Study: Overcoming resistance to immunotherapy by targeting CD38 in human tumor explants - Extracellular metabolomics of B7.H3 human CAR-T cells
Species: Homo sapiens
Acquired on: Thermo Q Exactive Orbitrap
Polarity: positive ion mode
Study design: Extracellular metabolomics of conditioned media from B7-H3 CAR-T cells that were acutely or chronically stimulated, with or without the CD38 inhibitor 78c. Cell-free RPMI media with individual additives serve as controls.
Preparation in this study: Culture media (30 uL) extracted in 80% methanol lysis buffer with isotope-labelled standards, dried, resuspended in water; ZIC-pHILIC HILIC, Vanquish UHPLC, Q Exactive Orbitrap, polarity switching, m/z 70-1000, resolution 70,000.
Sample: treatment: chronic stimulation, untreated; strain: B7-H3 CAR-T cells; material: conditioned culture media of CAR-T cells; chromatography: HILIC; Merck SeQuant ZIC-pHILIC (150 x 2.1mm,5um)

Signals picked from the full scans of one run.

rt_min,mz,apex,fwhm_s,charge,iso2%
0.08,73.076,1.4e6,13,-,-
0.08,98.071,1.2e6,16,-,-
0.08,110.020,3.7e5,7,-,-
0.60,85.076,7.5e5,6,-,-
0.60,103.087,3.7e5,6,-,-
0.70,73.076,8.3e5,8,-,-
1.14,140.082,2.7e6,5,-,-
1.14,110.071,1.9e6,5,-,-
1.14,97.076,1.9e6,5,-,-
1.14,117.066,1.8e6,5,-,-
1.14,102.066,1.8e6,5,-,-
1.14,137.082,1.5e6,5,-,-
1.14,155.093,1.2e6,5,-,-
1.14,170.093,1.2e6,5,-,-
1.14,154.098,1.2e6,5,-,-
1.14,145.097,1.1e6,5,-,-
1.14,115.087,1.1e6,5,-,-
1.14,103.087,1.0e6,5,-,-
1.14,151.098,1.0e6,5,-,-
1.14,89.071,1.0e6,6,-,-
1.14,113.071,9.9e5,5,-,-
1.14,122.071,9.9e5,5,-,-
1.14,141.077,9.8e5,5,-,-
1.14,116.082,9.7e5,5,-,-
1.14,130.098,8.9e5,5,-,-
1.14,99.055,8.9e5,5,-,-
1.14,169.109,8.9e5,5,-,-
1.14,131.082,8.8e5,5,-,-
1.14,85.076,7.8e5,5,-,-
1.14,179.093,7.6e5,5,-,-
1.14,87.055,7.6e5,5,-,-
1.14,139.098,7.4e5,5,-,-
1.14,144.113,7.4e5,6,-,-
1.14,136.087,7.3e5,5,-,-
1.14,127.087,7.3e5,5,-,-
1.14,167.093,7.1e5,5,-,-
1.14,126.103,6.8e5,5,-,-
1.14,144.077,6.6e5,5,-,-
1.14,142.098,6.4e5,5,-,-
1.14,197.104,5.9e5,5,-,-
1.14,181.109,5.8e5,5,-,-
1.14,84.056,5.8e5,7,-,-
1.14,142.061,5.5e5,5,-,-
1.14,163.098,5.4e5,5,-,-
1.14,153.077,5.4e5,5,-,-
1.14,100.051,5.2e5,5,-,-
1.14,194.104,5.0e5,5,-,-
1.14,193.109,4.9e5,5,-,-
1.14,168.113,4.8e5,5,-,-
1.14,146.092,4.7e5,5,-,-
1.14,149.082,4.7e5,5,-,-
1.14,123.067,4.6e5,5,-,-
1.14,130.061,4.5e5,5,-,-
1.14,183.088,4.5e5,5,-,-
1.14,184.108,4.3e5,5,-,-
1.14,195.088,4.1e5,5,-,-
1.14,165.077,4.1e5,5,-,-
1.14,172.108,3.8e5,5,-,-
1.14,209.104,3.7e5,5,-,-
1.14,138.103,3.7e5,5,-,-
1.14,208.120,3.6e5,6,-,-
1.14,185.104,3.5e5,6,-,-
1.14,211.119,3.5e5,5,-,-
1.16,211.181,4.7e5,69,1,-
1.18,154.990,4.8e5,20,-,-
1.26,85.076,6.8e5,5,-,-
1.50,85.076,6.0e5,5,-,-
1.60,637.305,6.8e5,9,1,-
1.60,934.641,5.0e5,12,1,-
1.60,850.250,3.9e5,14,1,72
1.60,413.267,3.9e5,8,-,-
1.62,654.332,2.7e6,9,1,9
1.62,119.085,1.8e6,3,-,-
1.62,663.454,1.2e6,10,1,11
1.62,680.480,1.1e6,13,1,-
1.62,638.337,1.0e6,9,1,-
1.62,702.213,9.4e5,9,1,49
1.62,531.275,9.2e5,10,1,-
1.62,371.101,8.5e5,10,1,19
1.62,548.302,8.5e5,10,1,-
1.62,554.176,8.1e5,12,1,34
1.62,629.190,7.8e5,15,-,-
1.62,776.232,7.5e5,10,1,57
1.62,832.586,6.9e5,14,1,-
1.62,381.298,5.4e5,13,1,-
1.62,630.193,5.4e5,10,1,-
1.62,621.310,5.0e5,10,1,-
1.62,684.203,4.8e5,15,-,-
1.62,463.131,4.0e5,10,1,-
1.62,688.608,3.7e5,16,1,-
1.64,806.570,1.6e6,14,1,-
1.64,73.076,8.5e5,6,-,-
1.64,98.071,6.2e5,6,-,-
1.64,359.315,5.1e5,14,-,-
1.64,101.071,4.2e5,7,-,-
1.66,808.585,2.8e6,14,1,-
1.66,810.600,2.6e6,15,1,-
1.66,836.615,1.4e6,15,1,19
1.66,788.615,1.3e6,15,1,-
1.66,450.379,1.2e6,14,-,-
1.66,784.584,1.2e6,15,1,-
1.66,732.554,8.5e5,16,1,-
1.66,371.352,7.9e5,14,1,-
1.66,741.640,7.2e5,10,-,-
1.66,455.335,7.1e5,15,1,-
1.66,566.303,6.4e5,14,1,-
1.66,660.578,5.8e5,15,1,-
1.66,504.322,4.3e5,15,1,-
1.66,747.594,3.6e5,7,-,-
1.66,746.570,3.6e5,14,-,-
1.66,774.600,3.5e5,12,1,-
1.68,742.637,3.4e6,10,1,11
1.68,703.575,2.9e6,15,-,-
1.68,786.601,2.8e6,14,1,-
1.68,713.609,1.8e6,12,-,-
1.68,628.182,1.8e6,10,-,-
1.68,834.601,1.7e6,14,1,-
1.68,758.569,1.5e6,13,1,-
1.68,452.284,1.4e6,15,1,-
1.68,486.346,1.4e6,15,1,-
1.68,782.569,1.3e6,14,1,-
1.68,480.316,1.1e6,14,1,-
1.68,719.560,1.1e6,13,1,-
1.68,812.615,1.0e6,16,-,-
1.68,313.274,9.7e5,15,1,-
1.68,701.559,8.8e5,15,1,-
1.68,415.341,7.0e5,14,1,-
1.68,369.351,6.8e5,16,1,-
1.68,691.529,6.7e5,14,-,-
1.68,614.571,6.0e5,15,-,-
1.68,297.082,5.4e5,15,-,-
1.68,586.541,5.3e5,14,1,-
1.68,341.305,5.1e5,14,-,-
1.68,792.589,4.8e5,15,1,-
1.68,729.590,4.4e5,14,-,-
1.68,460.294,4.3e5,12,-,-
1.68,468.390,4.0e5,22,-,-
1.68,388.379,3.9e5,13,-,-
1.68,485.272,3.7e5,13,-,-
1.70,387.310,2.0e6,15,1,-
1.70,584.243,5.5e5,14,1,-
1.70,424.364,3.6e5,16,-,-
1.72,685.577,1.7e6,10,-,-
1.72,390.321,1.0e6,13,1,-
1.72,405.321,8.6e5,13,-,-
1.72,373.295,7.0e5,14,-,-
1.72,399.251,4.6e5,14,-,-
1.73,422.348,2.1e6,15,1,-
1.73,355.284,1.5e6,15,1,-
1.73,704.578,1.3e6,15,1,-
1.73,457.239,8.3e5,16,-,-
1.73,223.064,7.2e5,16,-,-
1.73,331.284,6.4e5,14,-,-
1.73,813.683,5.0e5,16,-,-
1.73,813.620,5.0e5,22,1,-
1.73,811.666,4.6e5,14,1,-
1.73,619.527,4.0e5,18,-,-
1.73,165.076,3.5e5,12,-,-
1.75,460.270,3.5e6,14,-,-
1.75,770.501,2.3e6,10,1,14
1.75,441.208,1.9e6,15,1,-
1.75,362.290,1.6e6,14,1,-
1.75,427.303,1.5e6,17,1,-
1.75,343.154,1.5e6,16,1,-
1.75,798.533,1.3e6,9,1,-
1.75,473.265,9.0e5,15,-,-
1.75,107.086,7.9e5,16,-,-
1.75,535.217,7.3e5,14,-,-
1.75,243.183,7.3e5,14,2,-
1.75,98.071,6.8e5,5,-,-
1.75,395.277,5.7e5,17,-,-
1.75,487.281,5.5e5,12,-,-
1.75,454.171,4.6e5,14,-,-
1.75,769.505,4.6e5,9,-,-
1.75,440.212,4.0e5,15,-,-
1.75,451.289,3.6e5,16,-,-
1.75,585.317,3.5e5,14,-,-
1.75,797.536,3.5e5,9,-,-
1.77,135.080,3.8e6,14,1,15
1.77,327.253,3.8e6,14,1,10
1.77,536.213,2.6e6,15,1,-
1.77,458.234,1.9e6,14,1,-
1.77,387.193,1.9e6,14,1,-
1.77,275.112,1.5e6,12,1,-
1.77,295.117,1.4e6,15,1,-
1.77,329.005,1.4e6,13,-,-
1.77,345.264,1.4e6,14,1,-
1.77,327.232,1.3e6,14,-,-
1.77,360.181,1.2e6,14,-,-
1.77,367.246,1.0e6,15,-,-
1.77,383.219,8.8e5,15,-,-
1.77,431.161,6.1e5,10,-,-
1.77,743.278,5.2e5,14,1,-
1.77,357.147,4.5e5,12,-,-
1.77,105.070,4.5e5,14,-,-
1.77,149.065,4.2e5,14,-,-
1.77,502.281,3.6e5,16,-,-
1.79,484.190,1.7e6,13,1,-
1.79,327.008,1.4e6,13,-,-
1.79,596.364,6.0e5,8,1,-
1.79,299.149,5.3e5,15,-,-
1.79,133.065,5.0e5,14,-,-
1.79,380.279,4.2e5,10,-,-
1.79,304.175,4.1e5,10,-,-
1.79,354.264,4.1e5,13,-,-
1.79,331.002,4.0e5,9,-,-
1.81,453.168,1.7e6,14,-,-
1.81,397.201,1.6e6,15,1,-
1.81,343.227,1.1e6,15,-,-
1.81,518.276,1.0e6,14,1,-
1.81,519.186,9.8e5,14,-,-
1.81,378.264,8.6e5,14,-,-
1.81,345.242,7.1e5,13,-,-
1.81,325.216,7.1e5,14,1,-
1.81,301.216,7.0e5,14,-,-
1.81,321.242,6.8e5,13,-,-
1.81,297.242,6.7e5,12,-,-
1.81,317.210,6.6e5,10,-,-
1.81,303.232,6.4e5,13,-,-
1.81,271.227,5.8e5,12,-,-
1.81,159.065,5.8e5,12,-,-
1.81,415.235,4.9e5,10,-,-
1.81,341.211,4.3e5,9,-,-
1.81,385.235,3.8e5,12,-,-
1.81,624.394,3.8e5,9,-,-
1.81,442.338,3.8e5,12,-,-
1.81,353.267,3.6e5,18,-,-
1.83,106.014,3.5e6,10,-,-
1.83,105.033,1.8e6,15,1,-
1.83,319.227,9.8e5,13,1,-
1.83,359.221,7.9e5,13,1,-
1.83,361.237,7.0e5,12,-,-
1.83,171.138,6.9e5,12,-,-
1.83,267.195,6.2e5,12,-,-
1.83,119.083,5.7e5,8,-,-
1.83,147.040,5.3e5,8,-,-
1.83,357.205,4.9e5,10,-,-
1.83,279.232,4.6e5,10,-,-
1.83,280.136,4.5e5,9,-,-
1.83,290.171,4.4e5,9,-,-
1.83,117.070,4.0e5,14,-,-
1.83,330.264,3.7e5,10,-,-
1.83,394.259,3.5e5,9,-,-
1.83,359.164,3.5e5,10,-,-
1.85,162.076,2.6e6,10,-,-
1.85,384.296,7.2e5,10,-,-
1.85,238.180,5.7e5,8,-,-
1.85,396.201,4.4e5,10,-,-
1.85,293.197,3.7e5,8,-,-
1.85,353.079,3.6e5,13,-,-
1.85,240.121,3.6e5,8,-,-
1.87,345.275,1.7e6,10,1,-
1.87,316.212,1.6e6,10,-,-
1.87,461.273,1.0e6,14,-,-
1.87,269.211,8.3e5,8,-,-
1.87,351.180,8.0e5,9,-,-
1.87,101.060,5.7e5,8,-,-
1.87,235.165,4.4e5,10,-,-
1.87,401.230,4.3e5,8,-,-
1.87,361.122,4.2e5,6,-,-
1.87,285.206,3.7e5,12,-,-
1.89,192.138,1.8e6,8,-,-
1.89,239.128,1.5e6,8,-,-
1.89,309.227,1.5e6,7,-,-
1.89,524.372,1.4e6,17,-,-
1.89,295.227,1.3e6,12,-,-
1.89,606.344,9.4e5,14,-,-
1.89,390.071,7.2e5,5,-,-
1.89,337.237,7.0e5,10,-,-
1.89,276.196,6.7e5,12,-,-
1.89,235.154,6.1e5,7,-,-
1.89,377.231,5.8e5,8,-,-
1.89,164.079,5.3e5,17,-,-
1.89,309.204,5.0e5,7,-,-
1.89,221.138,4.6e5,5,-,-
1.89,317.243,4.4e5,5,-,-
1.89,217.107,4.3e5,5,-,-
1.89,522.357,4.1e5,13,-,-
1.89,249.185,4.1e5,8,-,-
1.89,123.081,3.9e5,12,-,-
1.89,225.149,3.7e5,6,-,-
1.91,353.230,1.5e6,7,-,-
1.91,113.060,1.3e6,7,-,-
1.91,381.167,9.9e5,6,-,-
1.91,104.107,8.5e5,17,-,-
1.91,296.131,7.4e5,8,-,-
1.91,213.112,6.8e5,5,-,-
1.91,207.159,5.2e5,5,-,-
1.91,333.206,4.5e5,9,-,-
1.91,269.138,3.5e5,7,-,-
1.93,608.386,2.3e6,13,1,-
1.93,652.412,1.7e6,15,1,-
1.93,496.340,1.6e6,17,1,-
1.93,331.248,1.6e6,9,-,-
1.93,349.121,1.5e6,6,-,-
1.93,696.438,1.2e6,6,-,-
1.93,313.237,1.2e6,10,-,-
1.93,211.097,8.4e5,5,-,-
1.95,564.359,3.7e6,13,-,-
1.95,251.185,2.9e6,8,-,-
1.95,210.149,2.1e6,13,-,-
1.95,379.070,1.6e6,17,-,-
1.95,500.305,1.3e6,10,-,-
1.95,771.292,9.3e5,5,-,-
1.96,464.283,2.3e6,10,-,-
1.96,334.945,2.0e6,13,-,-
1.96,162.050,1.6e6,11,-,-
1.96,521.337,1.3e6,13,-,-
1.96,130.065,9.6e5,10,-,-
1.98,669.205,3.6e6,10,-,-
1.98,335.073,3.1e6,9,-,-
1.98,335.272,2.9e6,8,-,-
1.98,517.331,2.4e6,13,-,-
1.98,83.775,2.2e6,6,-,-
1.98,707.160,8.4e5,14,-,-
1.98,91.736,7.5e5,8,-,-
1.98,70.065,5.8e5,10,-,-
2.00,76.798,3.7e6,7,-,-
2.00,510.170,2.1e6,8,-,-
2.00,100.021,2.0e6,9,-,-
2.00,87.026,1.8e6,7,-,-
2.00,76.909,1.1e6,10,-,-
2.00,75.026,8.9e5,8,-,-
2.02,161.039,3.1e6,11,-,-
2.02,177.068,2.7e6,11,-,-
2.02,120.081,2.5e6,9,-,-
2.02,313.098,2.0e6,7,-,-
2.02,505.212,1.8e6,11,-,-
2.02,76.797,1.8e6,9,-,-
2.02,115.037,1.5e6,6,-,-
2.02,439.173,1.4e6,18,-,-
2.02,291.116,1.2e6,11,-,-
2.02,182.025,9.6e5,9,-,-
2.02,375.098,8.7e5,11,-,-
2.02,76.908,7.0e5,10,-,-
2.02,713.169,6.6e5,10,-,-
2.02,115.035,5.5e5,11,-,-
2.04,91.053,3.3e6,7,-,-
2.04,198.053,3.1e6,10,-,-
2.04,379.144,3.0e6,5,-,-
2.04,393.159,2.7e6,8,-,-
2.04,217.064,2.0e6,11,-,-
2.04,670.208,1.8e6,9,-,-
2.04,376.063,8.6e5,10,-,-
2.04,565.362,8.1e5,15,-,-
2.04,261.106,5.6e5,13,-,-
2.06,174.058,2.8e6,11,-,-
2.06,366.148,1.7e6,13,-,-
2.06,240.232,1.3e6,11,-,-
2.06,148.076,8.2e5,10,-,-
2.06,143.064,4.9e5,9,-,-
2.08,110.071,1.4e6,7,-,-
2.08,307.166,6.8e5,9,-,-
2.10,353.048,3.5e6,8,1,-
2.10,128.053,2.3e6,11,-,-
2.10,226.180,2.0e6,7,-,-
2.10,263.121,1.7e6,8,-,-
2.10,136.076,1.5e6,38,-,-
2.10,367.176,1.5e6,8,-,-
2.10,665.208,1.4e6,8,1,-
2.10,371.227,1.2e6,7,-,-
2.10,786.599,8.3e5,7,-,-
2.12,199.097,2.7e6,8,-,-
2.12,414.301,1.9e6,9,-,-
2.12,347.083,1.6e6,9,-,-
2.12,177.102,7.5e5,7,-,-
2.12,117.091,7.4e5,6,-,-
2.12,349.258,6.8e5,6,-,-
2.14,170.118,3.5e6,13,-,-
2.14,193.144,2.8e6,7,-,-
2.14,212.128,2.5e6,11,-,-
2.14,450.322,2.4e6,11,1,-
2.14,432.311,2.1e6,10,1,-
2.14,293.113,1.7e6,8,-,-
2.14,73.076,1.5e6,15,-,-
2.14,244.191,1.4e6,9,-,-
2.14,449.136,9.5e5,6,-,-
2.14,212.201,6.7e5,7,-,-
2.14,196.061,5.8e5,7,-,-
2.14,578.339,5.7e5,6,-,-
2.14,332.149,3.6e5,8,-,-
2.16,315.264,2.6e6,8,1,-
2.16,251.175,2.5e6,8,1,-
2.16,253.143,2.3e6,7,-,-
2.16,135.102,1.9e6,7,-,-
2.16,156.139,1.7e6,8,-,-
2.16,329.093,1.7e6,23,-,-
2.16,533.326,1.6e6,8,-,-
2.16,187.144,9.4e5,15,-,-
2.16,249.134,9.3e5,7,-,-
2.16,368.095,7.0e5,7,-,-
2.16,165.113,6.6e5,6,-,-
2.16,316.248,6.3e5,8,-,-
2.16,151.050,5.0e5,5,-,-
2.16,202.119,4.3e5,7,-,-
2.16,281.175,3.9e5,7,-,-
2.16,245.186,3.7e5,6,-,-
2.16,232.108,3.4e5,11,-,-
2.17,508.176,3.7e6,7,1,-
2.17,226.071,2.4e6,7,-,-
